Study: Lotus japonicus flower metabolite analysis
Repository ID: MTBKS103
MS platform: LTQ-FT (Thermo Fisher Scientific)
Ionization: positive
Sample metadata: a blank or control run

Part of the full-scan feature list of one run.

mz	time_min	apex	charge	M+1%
271.188	41.26	6.1e4	-	-
229.141	41.29	6.8e4	-	-
432.280	41.29	5.3e3	-	-
249.206	41.31	5.4e4	-	-
224.186	41.31	8.1e3	-	-
252.219	41.32	5.6e4	-	-
266.233	41.33	6.6e4	-	-
240.181	41.33	1.1e4	-	-
272.191	41.34	1.0e4	-	-
207.159	41.34	3.5e3	-	-
217.105	41.37	8.2e3	-	-
240.181	41.40	1.0e4	-	-
207.159	41.40	7.2e3	-	-
284.207	41.42	4.9e4	-	-
256.175	41.42	9.4e3	-	-
252.217	41.43	5.5e4	-	-
327.201	41.44	5.5e3	-	-
271.185	41.44	5.1e3	-	-
266.232	41.45	6.7e4	-	-
295.267	41.45	2.1e4	-	-
217.105	41.45	8.9e3	-	-
224.185	41.48	5.6e3	-	-
207.159	41.48	4.7e3	-	-
432.280	41.51	1.3e4	-	-
252.218	41.53	5.5e4	-	-
240.181	41.53	9.4e3	-	-
239.147	41.56	5.5e4	-	-
224.186	41.56	4.8e3	-	-
283.173	41.61	4.1e4	-	-
266.232	41.61	6.4e4	-	-
217.105	41.61	8.5e3	-	-
224.186	41.61	5.2e3	-	-
324.208	41.61	2.8e3	-	-
301.207	41.62	1.9e4	-	-
271.188	41.64	5.9e4	1	18
249.206	41.64	5.8e4	-	-
284.207	41.67	5.1e4	-	-
329.236	41.69	1.9e4	-	-
392.288	41.69	2.8e3	-	-
256.175	41.71	1.1e4	-	-
266.232	41.74	5.7e4	-	-
432.280	41.77	4.7e3	-	-
266.232	41.79	5.8e4	-	-
284.207	41.79	4.9e4	-	-
294.260	41.79	8.7e3	-	-
285.211	41.80	2.9e4	-	-
329.237	41.82	1.8e4	-	-
261.131	41.82	2.2e4	-	-
240.181	41.82	9.5e3	-	-
271.184	41.82	4.6e3	-	-
373.262	41.85	8.5e3	-	-
256.175	41.85	9.3e3	-	-
345.232	41.86	1.7e4	-	-
224.186	41.87	6.4e3	-	-
266.232	41.88	6.0e4	-	-
432.280	41.90	6.0e3	-	-
224.185	41.91	4.9e3	-	-
372.258	41.93	5.4e4	-	-
271.188	41.93	6.2e4	-	-
239.149	41.93	8.3e3	-	-
324.205	41.96	2.4e4	-	-
249.206	41.96	5.0e4	-	-
391.284	41.98	1.4e4	-	-
305.157	41.99	2.0e4	-	-
207.159	42.01	8.1e3	-	-
271.188	42.04	5.6e4	-	-
349.185	42.05	3.3e4	-	-
266.233	42.06	6.2e4	1	17
249.206	42.06	5.4e4	-	-
256.175	42.10	9.5e3	-	-
224.186	42.10	6.2e3	-	-
373.263	42.10	2.8e3	-	-
345.231	42.12	4.5e3	-	-
271.188	42.14	5.6e4	-	-
249.206	42.14	5.0e4	-	-
239.149	42.14	5.9e3	-	-
266.232	42.15	6.0e4	-	-
217.104	42.15	8.6e3	-	-
207.159	42.15	5.7e3	-	-
284.203	42.15	5.7e3	-	-
328.228	42.17	3.0e3	-	-
239.149	42.20	6.5e4	-	-
249.206	42.20	5.1e4	-	-
285.209	42.23	2.9e4	-	-
283.175	42.23	8.6e3	-	-
416.285	42.25	6.5e3	-	-
240.181	42.26	9.4e3	-	-
327.201	42.26	6.7e3	-	-
284.207	42.28	4.8e4	-	-
252.217	42.28	1.5e4	-	-
224.186	42.28	8.7e3	-	-
266.233	42.29	5.8e4	-	-
432.282	42.34	1.4e4	-	-
207.159	42.34	6.1e3	-	-
217.105	42.36	9.8e3	-	-
249.206	42.37	5.2e4	-	-
239.149	42.37	5.7e3	-	-
229.141	42.39	5.6e3	-	-
261.131	42.41	2.1e4	-	-
285.211	42.42	3.5e4	-	-
271.188	42.42	6.0e4	-	-
249.206	42.42	5.0e4	-	-
266.233	42.44	6.2e4	-	-
345.233	42.45	1.6e4	-	-
239.149	42.45	9.0e3	-	-
272.191	42.49	9.0e3	-	-
217.105	42.49	7.3e3	-	-
207.159	42.49	5.3e3	-	-
224.186	42.53	6.7e3	-	-
432.280	42.55	1.3e4	-	-
271.188	42.55	5.8e4	-	-
207.159	42.55	6.8e3	-	-
416.287	42.56	1.4e4	-	-
284.207	42.58	4.5e4	-	-
261.131	42.60	1.9e4	-	-
252.217	42.60	1.4e4	-	-
256.175	42.60	1.1e4	-	-
250.209	42.60	9.8e3	-	-
285.209	42.63	2.8e4	-	-
283.175	42.66	3.1e4	-	-
224.186	42.66	7.5e3	-	-
217.105	42.68	1.0e4	-	-
324.207	42.69	3.5e3	-	-
249.206	42.72	4.7e4	-	-
252.216	42.74	6.0e4	-	-
224.186	42.76	6.6e3	-	-
249.206	42.77	5.0e4	-	-
300.202	42.77	2.3e4	-	-
217.105	42.77	8.1e3	-	-
284.203	42.77	3.8e3	-	-
294.260	42.79	7.7e3	-	-
272.191	42.82	9.7e3	-	-
345.231	42.83	1.1e4	-	-
256.175	42.84	9.7e3	-	-
252.218	42.85	3.8e4	-	-
266.232	42.85	5.7e4	-	-
300.202	42.85	2.6e4	-	-
327.200	42.88	1.5e4	-	-
217.105	42.92	9.3e3	-	-
271.188	42.95	5.8e4	-	-
261.131	42.95	2.0e4	-	-
416.286	42.96	1.1e4	-	-
229.141	42.96	4.7e3	-	-
284.203	42.96	3.7e3	-	-
393.209	42.96	3.5e3	-	-
239.151	42.98	7.0e4	-	-
249.206	43.00	4.8e4	-	-
224.186	43.00	9.3e3	-	-
217.105	43.00	7.7e3	-	-
207.159	43.00	5.2e3	-	-
324.207	43.01	4.0e3	-	-
252.216	43.03	2.9e4	-	-
266.232	43.03	5.9e4	-	-
284.207	43.06	4.1e4	-	-
250.209	43.06	9.3e3	-	-
252.217	43.12	5.5e4	-	-
266.232	43.14	6.0e4	-	-
207.159	43.14	8.3e3	-	-
224.186	43.14	6.9e3	-	-
249.206	43.16	5.0e4	-	-
217.105	43.16	9.9e3	-	-
324.207	43.16	5.0e3	-	-
345.232	43.20	2.9e4	-	-
388.254	43.22	3.7e4	-	-
266.232	43.22	5.7e4	1	19
284.207	43.22	3.9e4	-	-
271.185	43.22	5.3e3	-	-
272.191	43.24	1.2e4	-	-
294.260	43.24	6.5e3	-	-
240.180	43.25	6.8e4	-	-
301.206	43.25	2.4e4	-	-
284.207	43.28	4.0e4	-	-
432.280	43.30	6.2e3	-	-
393.210	43.30	3.2e3	-	-
224.186	43.32	5.6e3	-	-
239.149	43.32	5.5e3	-	-
266.232	43.36	5.8e4	-	-
300.202	43.36	2.3e4	-	-
207.159	43.36	5.4e3	-	-
271.188	43.38	6.0e4	-	-
393.209	43.38	4.3e3	-	-
250.209	43.41	8.2e3	-	-
285.208	43.42	1.6e4	-	-
239.149	43.43	8.5e3	-	-
324.207	43.43	3.3e3	-	-
249.206	43.44	4.4e4	-	-
240.180	43.44	7.4e3	-	-
266.232	43.46	5.4e4	1	18
261.131	43.46	2.1e4	-	-
294.260	43.46	6.6e3	-	-
295.267	43.52	1.5e4	-	-
239.149	43.52	6.8e3	-	-
229.141	43.52	6.2e3	-	-
271.188	43.56	6.5e4	-	-
249.206	43.56	5.0e4	-	-
261.131	43.56	2.3e4	-	-
224.186	43.56	8.9e3	-	-
416.285	43.57	1.4e4	-	-
349.182	43.58	3.9e4	-	-
252.218	43.60	4.8e4	-	-
